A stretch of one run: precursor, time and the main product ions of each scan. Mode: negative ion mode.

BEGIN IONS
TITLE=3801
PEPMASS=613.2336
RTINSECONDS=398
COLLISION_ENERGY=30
100.9337 48
116.9283 100
156.9603 15
166.9446 8
170.9392 9
196.9558 9
198.9702 8
224.9499 9
226.9646 9
277.2169 22
298.9872 21
316.9962 12
335.0060 8
361.1472 18
387.1626 47
401.1787 10
415.1631 11
429.1783 8
435.1840 47
504.1850 12
577.2123 32
613.2347 9
END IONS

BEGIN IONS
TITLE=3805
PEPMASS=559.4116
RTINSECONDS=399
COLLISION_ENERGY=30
253.0931 11
277.2175 100
END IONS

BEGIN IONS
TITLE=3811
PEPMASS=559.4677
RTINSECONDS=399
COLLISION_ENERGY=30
253.0928 11
277.2174 100
END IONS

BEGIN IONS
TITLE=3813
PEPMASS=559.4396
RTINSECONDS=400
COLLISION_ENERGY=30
253.0928 10
277.2175 100
END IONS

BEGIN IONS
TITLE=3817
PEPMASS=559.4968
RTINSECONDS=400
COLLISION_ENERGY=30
253.0930 10
277.2175 100
277.3370 2
END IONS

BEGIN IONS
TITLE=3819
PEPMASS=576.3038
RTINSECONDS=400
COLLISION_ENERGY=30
379.2812 100
END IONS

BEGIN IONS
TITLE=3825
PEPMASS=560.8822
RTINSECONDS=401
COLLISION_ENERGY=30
237.0859 3
253.0925 8
254.0967 8
255.0982 12
277.2180 100
277.3160 3
277.7250 3
278.2206 92
279.2243 95
279.3409 4
END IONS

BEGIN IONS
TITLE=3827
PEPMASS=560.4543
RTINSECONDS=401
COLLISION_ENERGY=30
253.0930 12
254.0961 6
277.2176 55
277.3225 3
278.2209 100
278.3328 3
END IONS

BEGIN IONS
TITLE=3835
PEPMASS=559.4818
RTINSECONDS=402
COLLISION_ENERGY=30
253.0931 11
277.2174 100
277.3326 2
END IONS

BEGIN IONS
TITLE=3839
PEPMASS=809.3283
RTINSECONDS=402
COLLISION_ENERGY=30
100.9334 69
130.9445 100
END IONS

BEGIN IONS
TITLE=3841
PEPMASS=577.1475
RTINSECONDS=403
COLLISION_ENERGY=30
122.9757 5
125.0238 8
148.9913 7
152.9860 11
164.9860 24
182.9961 5
206.9966 11
225.0074 100
225.0953 3
243.0181 12
277.2175 14
299.0442 23
577.1506 18
END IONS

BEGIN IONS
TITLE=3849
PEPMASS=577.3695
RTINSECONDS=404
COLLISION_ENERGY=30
122.9755 4
125.0237 7
134.9756 4
148.9913 8
152.9859 13
164.9860 26
182.9962 5
206.9969 10
225.0073 100
243.0181 9
277.2179 13
299.0442 22
END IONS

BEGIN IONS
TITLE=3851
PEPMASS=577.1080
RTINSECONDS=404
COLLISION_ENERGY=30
122.9754 4
125.0240 8
134.9749 3
148.9909 8
152.9862 12
164.9859 25
182.9965 5
206.9967 11
225.0075 100
243.0177 10
277.2172 12
299.0444 24
END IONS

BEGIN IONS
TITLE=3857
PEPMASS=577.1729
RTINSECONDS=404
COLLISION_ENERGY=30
122.9755 4
125.0242 8
134.9753 4
148.9909 8
152.9860 13
164.9860 25
182.9970 5
206.9969 12
225.0075 100
243.0182 9
277.2174 12
299.0446 22
END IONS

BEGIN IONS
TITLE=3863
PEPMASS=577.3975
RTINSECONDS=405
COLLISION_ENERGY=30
122.9753 3
125.0239 7
134.9753 3
148.9910 8
152.9861 12
164.9860 24
182.9969 6
206.9965 11
225.0075 100
243.0177 10
277.2173 14
299.0443 24
577.3990 3
END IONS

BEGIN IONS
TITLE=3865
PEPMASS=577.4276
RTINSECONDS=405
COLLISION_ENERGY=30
122.9752 4
125.0240 8
134.9754 4
148.9910 8
152.9859 13
164.9859 24
182.9967 5
206.9969 11
225.0075 100
243.0182 10
277.2176 12
299.0444 23
577.4266 5
END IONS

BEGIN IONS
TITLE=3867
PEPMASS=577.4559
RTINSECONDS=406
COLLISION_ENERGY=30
122.9751 5
125.0240 7
134.9754 4
148.9909 9
152.9861 13
164.9861 26
182.9966 6
206.9967 12
225.0075 100
243.0180 10
277.2172 14
299.0447 24
577.4500 9
END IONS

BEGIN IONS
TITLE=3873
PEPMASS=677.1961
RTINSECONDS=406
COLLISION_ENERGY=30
100.9334 27
116.9279 100
152.9857 75
154.9467 19
156.9585 93
164.8941 15
164.9883 22
172.9543 23
222.9922 30
225.0081 44
245.9342 13
248.9170 27
277.2154 14
280.9736 19
290.9264 27
369.1607 16
433.1678 14
435.1864 30
559.2009 31
577.2103 55
677.1936 66
END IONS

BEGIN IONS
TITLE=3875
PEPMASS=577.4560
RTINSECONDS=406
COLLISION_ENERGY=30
122.9751 4
125.0239 8
134.9757 4
148.9914 9
152.9860 14
164.9862 25
182.9964 6
206.9970 11
225.0075 100
243.0183 11
277.2175 14
299.0447 23
577.4572 7
END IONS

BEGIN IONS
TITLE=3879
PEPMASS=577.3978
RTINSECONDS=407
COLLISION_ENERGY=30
122.9754 5
125.0240 7
134.9753 4
148.9910 8
152.9859 13
164.9859 26
182.9968 5
206.9970 11
225.0075 100
243.0184 10
277.2177 13
299.0445 21
577.3985 4
END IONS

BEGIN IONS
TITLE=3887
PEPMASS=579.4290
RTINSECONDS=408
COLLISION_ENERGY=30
124.9706 7
125.0238 11
148.9913 7
150.9870 9
152.9861 11
154.9830 15
164.9863 22
166.9825 28
184.9951 7
206.9968 7
208.9950 15
225.0072 70
226.0108 31
227.0041 100
245.0142 11
277.2182 12
299.0433 10
300.0469 13
301.0413 23
579.4250 60
END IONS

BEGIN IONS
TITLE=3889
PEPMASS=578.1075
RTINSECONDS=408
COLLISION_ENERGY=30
122.9754 5
125.0240 8
148.9913 9
152.9860 13
164.9861 25
165.9892 6
182.9967 6
206.9969 10
225.0076 100
226.0104 33
243.0177 10
277.2174 8
278.2207 11
299.0448 21
300.0482 11
578.1100 9
END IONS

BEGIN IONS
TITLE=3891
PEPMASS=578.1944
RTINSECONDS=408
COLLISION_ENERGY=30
125.0240 6
134.9754 4
148.9909 7
152.9860 12
164.9859 24
165.9890 5
182.9967 5
206.9969 11
225.0073 100
226.0106 33
243.0184 11
277.2182 6
278.2204 10
299.0446 19
300.0478 10
578.1974 6
END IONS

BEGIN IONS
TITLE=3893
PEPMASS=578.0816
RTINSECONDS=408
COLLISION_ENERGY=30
122.9754 5
125.0244 7
148.9910 9
152.9864 13
164.9860 25
165.9886 5
182.9970 5
206.9966 10
225.0074 100
226.0103 33
243.0178 9
277.2173 7
278.2207 12
299.0443 21
300.0475 11
END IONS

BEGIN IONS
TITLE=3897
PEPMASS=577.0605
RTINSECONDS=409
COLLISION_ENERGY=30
122.9755 4
125.0241 7
134.9754 4
148.9908 7
152.9860 12
164.9860 25
182.9964 6
206.9970 10
225.0075 100
243.0182 10
277.2180 13
299.0445 22
END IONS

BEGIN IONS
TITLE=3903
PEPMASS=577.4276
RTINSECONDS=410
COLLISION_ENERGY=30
122.9757 4
125.0239 7
134.9755 4
148.9913 9
152.9859 13
164.9861 26
182.9968 6
206.9970 12
225.0076 100
243.0181 10
277.2170 14
299.0441 23
577.4268 5
END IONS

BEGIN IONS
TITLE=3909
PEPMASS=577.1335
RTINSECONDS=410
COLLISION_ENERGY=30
122.9753 4
125.0240 7
134.9753 4
148.9910 7
152.9861 12
164.9860 24
182.9970 5
206.9969 10
225.0075 100
243.0179 10
277.2174 13
299.0443 21
END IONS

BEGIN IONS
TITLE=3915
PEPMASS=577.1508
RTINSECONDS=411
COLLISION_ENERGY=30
122.9752 3
125.0240 6
134.9754 4
148.9910 8
152.9859 12
164.9861 24
182.9969 5
206.9970 11
225.0075 100
243.0185 10
277.2175 13
299.0446 22
577.1520 6
END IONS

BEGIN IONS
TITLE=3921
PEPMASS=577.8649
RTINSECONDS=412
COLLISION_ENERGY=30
125.0235 6
148.9911 5
152.9859 13
164.9866 27
182.9964 7
206.9964 11
225.0076 100
226.0104 31
243.0178 8
277.2169 6
278.2220 10
299.0439 23
300.0485 12
END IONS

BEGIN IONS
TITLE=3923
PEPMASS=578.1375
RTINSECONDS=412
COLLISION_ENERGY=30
125.0241 8
148.9912 8
152.9858 13
164.9861 26
165.9895 6
206.9967 11
225.0074 100
225.0994 6
226.0109 32
243.0181 9
277.2183 6
278.2207 12
299.0445 21
300.0483 11
END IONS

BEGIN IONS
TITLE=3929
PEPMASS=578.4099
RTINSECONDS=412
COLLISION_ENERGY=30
125.0243 10
134.9756 6
148.9912 9
152.9860 16
164.9860 27
165.9892 7
182.9975 5
206.9973 11
225.0075 100
226.0105 34
243.0197 8
277.2178 5
278.2211 10
299.0444 20
300.0479 11
END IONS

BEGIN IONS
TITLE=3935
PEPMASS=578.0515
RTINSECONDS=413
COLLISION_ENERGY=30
125.0238 8
134.9753 6
148.9914 7
152.9859 12
164.9861 26
165.9897 7
206.9967 10
207.9996 5
225.0076 100
226.0108 36
243.0188 6
278.2208 13
299.0446 21
300.0488 11
END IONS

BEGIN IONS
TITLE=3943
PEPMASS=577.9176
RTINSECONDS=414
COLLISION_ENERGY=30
125.0241 9
148.9919 6
152.9865 11
164.9860 34
165.9890 6
206.9971 9
225.0077 100
226.0105 33
278.2206 11
299.0445 20
300.0485 12
END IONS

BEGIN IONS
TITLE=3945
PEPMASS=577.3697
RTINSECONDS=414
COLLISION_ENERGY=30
125.0239 7
134.9753 4
148.9911 9
152.9859 12
164.9859 29
206.9970 10
225.0075 100
243.0181 4
277.2175 12
299.0446 24
577.3696 4
END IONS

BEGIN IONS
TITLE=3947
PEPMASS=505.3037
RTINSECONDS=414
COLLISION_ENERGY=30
113.0243 18
255.2325 100
267.0718 12
279.2336 18
280.2369 32
505.2990 26
END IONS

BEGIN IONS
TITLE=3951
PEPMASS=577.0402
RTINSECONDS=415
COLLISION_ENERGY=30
125.0241 7
134.9754 4
148.9910 8
152.9861 11
164.9861 25
206.9965 10
225.0075 100
243.0178 4
277.2174 10
299.0443 23
577.0480 3
END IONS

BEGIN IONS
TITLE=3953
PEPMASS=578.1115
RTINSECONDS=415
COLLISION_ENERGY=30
125.0236 10
134.9750 6
148.9908 9
152.9863 13
164.9862 30
165.9885 8
206.9969 11
225.0075 100
226.0110 32
278.2207 10
299.0453 22
300.0472 12
END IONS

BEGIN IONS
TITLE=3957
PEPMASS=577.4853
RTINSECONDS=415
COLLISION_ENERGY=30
125.0240 9
134.9751 5
148.9914 11
152.9859 11
164.9861 29
206.9965 12
225.0075 100
277.2175 10
299.0444 28
END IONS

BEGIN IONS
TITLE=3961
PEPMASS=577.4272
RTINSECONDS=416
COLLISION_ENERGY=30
122.9752 4
125.0240 8
134.9756 5
148.9912 10
152.9860 12
164.9859 29
206.9969 12
225.0075 100
277.2178 10
299.0444 26
577.4265 5
END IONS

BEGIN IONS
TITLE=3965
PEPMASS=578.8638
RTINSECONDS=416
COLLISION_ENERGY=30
154.9821 10
164.9858 21
166.9825 18
208.9930 9
225.0076 55
226.0110 25
227.0046 100
299.0458 10
300.0483 14
301.0419 25
END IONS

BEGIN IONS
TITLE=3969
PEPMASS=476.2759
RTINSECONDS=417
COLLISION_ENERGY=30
140.0109 3
152.9951 9
154.0002 4
154.9991 3
171.0071 5
173.0072 4
196.0382 5
278.9456 3
278.9972 2
279.2333 100
279.3260 3
279.7308 3
279.9801 3
476.2691 12
END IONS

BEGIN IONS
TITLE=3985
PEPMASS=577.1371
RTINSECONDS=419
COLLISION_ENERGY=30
125.0241 7
134.9754 4
148.9912 8
152.9860 10
164.9860 27
206.9969 10
225.0074 100
277.2177 10
299.0446 27
577.1428 21
END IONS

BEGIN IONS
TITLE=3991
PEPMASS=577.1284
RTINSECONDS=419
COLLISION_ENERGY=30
125.0241 7
134.9752 4
148.9911 9
152.9861 10
164.9861 28
206.9969 11
225.0074 100
277.2172 10
299.0447 28
END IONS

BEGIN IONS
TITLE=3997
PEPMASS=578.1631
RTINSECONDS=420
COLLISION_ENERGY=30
148.9910 7
152.9864 16
164.9861 35
165.9892 8
206.9968 11
225.0076 100
226.0107 33
277.2167 5
278.2218 8
299.0442 22
300.0485 12
END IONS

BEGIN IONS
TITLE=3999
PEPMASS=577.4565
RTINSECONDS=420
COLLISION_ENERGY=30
125.0242 8
134.9756 5
148.9909 9
152.9857 10
164.9859 32
206.9967 10
225.0073 100
277.2178 11
299.0446 26
END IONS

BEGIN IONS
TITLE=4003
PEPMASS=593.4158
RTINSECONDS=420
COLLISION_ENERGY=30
152.9953 54
223.0020 4
241.0120 51
259.0229 2
277.2177 100
277.3090 2
277.3255 3
315.0491 31
413.2105 13
END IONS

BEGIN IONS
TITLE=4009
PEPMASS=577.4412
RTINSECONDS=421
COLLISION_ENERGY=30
125.0240 8
134.9757 6
148.9904 9
152.9865 12
164.9858 28
206.9971 11
225.0074 100
277.2170 12
299.0443 26
577.4389 17
END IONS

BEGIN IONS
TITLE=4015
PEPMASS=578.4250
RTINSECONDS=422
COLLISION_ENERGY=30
125.0240 6
134.9760 5
148.9902 7
152.9861 10
164.9861 30
165.9894 6
206.9978 10
225.0069 100
226.0102 25
278.2207 6
299.0445 18
300.0473 10
578.4258 56
END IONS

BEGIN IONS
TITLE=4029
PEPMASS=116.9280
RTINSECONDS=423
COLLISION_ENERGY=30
100.9243 100
END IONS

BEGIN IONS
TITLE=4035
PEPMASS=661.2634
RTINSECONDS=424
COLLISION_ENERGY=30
152.9953 21
241.0092 16
255.2332 9
277.2150 20
315.0456 15
593.2747 100
END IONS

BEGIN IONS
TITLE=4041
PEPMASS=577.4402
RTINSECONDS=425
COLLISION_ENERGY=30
125.0235 8
134.9754 5
148.9909 11
152.9859 13
164.9862 40
206.9962 11
225.0076 100
277.2168 10
299.0445 34
END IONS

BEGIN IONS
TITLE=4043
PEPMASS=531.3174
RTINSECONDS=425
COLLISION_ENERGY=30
113.0228 22
178.8852 20
196.8967 10
249.0639 14
267.0741 10
281.2494 100
531.3146 16
END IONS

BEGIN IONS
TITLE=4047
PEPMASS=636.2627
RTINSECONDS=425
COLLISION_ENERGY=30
116.9282 100
578.2761 23
END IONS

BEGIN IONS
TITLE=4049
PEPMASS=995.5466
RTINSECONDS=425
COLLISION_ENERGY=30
187.1327 73
533.2986 52
578.2781 20
661.3475 35
735.3840 71
905.5123 100
END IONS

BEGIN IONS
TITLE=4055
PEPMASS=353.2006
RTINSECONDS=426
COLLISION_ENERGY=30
191.0553 16
353.2007 100
END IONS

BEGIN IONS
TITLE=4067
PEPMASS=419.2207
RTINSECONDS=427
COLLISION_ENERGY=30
251.2017 100
END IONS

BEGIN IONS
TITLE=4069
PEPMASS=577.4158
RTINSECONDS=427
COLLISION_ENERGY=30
125.0241 9
134.9764 4
148.9914 6
152.9860 9
164.9860 29
206.9978 13
225.0072 100
277.2174 8
299.0439 23
409.2970 7
END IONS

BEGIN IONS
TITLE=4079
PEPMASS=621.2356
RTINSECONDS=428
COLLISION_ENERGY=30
486.2115 50
489.2291 38
501.2310 100
516.1764 48
518.2336 25
553.2716 65
562.2241 33
END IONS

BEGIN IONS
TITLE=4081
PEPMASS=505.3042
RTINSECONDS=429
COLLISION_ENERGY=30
152.9956 16
227.0349 6
255.2330 49
277.2175 100
279.2333 7
280.2369 10
505.3008 7
END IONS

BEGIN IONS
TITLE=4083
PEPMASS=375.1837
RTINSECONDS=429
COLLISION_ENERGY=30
159.0866 14
291.0916 48
359.1551 100
END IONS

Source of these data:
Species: Ipomoea batatas
MS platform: Shimadzu LCMS-9030
Study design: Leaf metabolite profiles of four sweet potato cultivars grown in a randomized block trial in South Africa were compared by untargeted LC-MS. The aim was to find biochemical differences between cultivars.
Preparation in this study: Leaves ground in liquid nitrogen, extracted with 80% ice-cold methanol, sonicated, centrifuged, filtered (0.22 µm). Reversed-phase C18 UHPLC, Shimadzu LCMS-9030 qTOF, negative mode.
This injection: material: leaves; strain: Bellevue; extract: 80% methanol; method: reversed-phase C18, negative mode, Shimadzu LCMS-9030 qTOF
Study: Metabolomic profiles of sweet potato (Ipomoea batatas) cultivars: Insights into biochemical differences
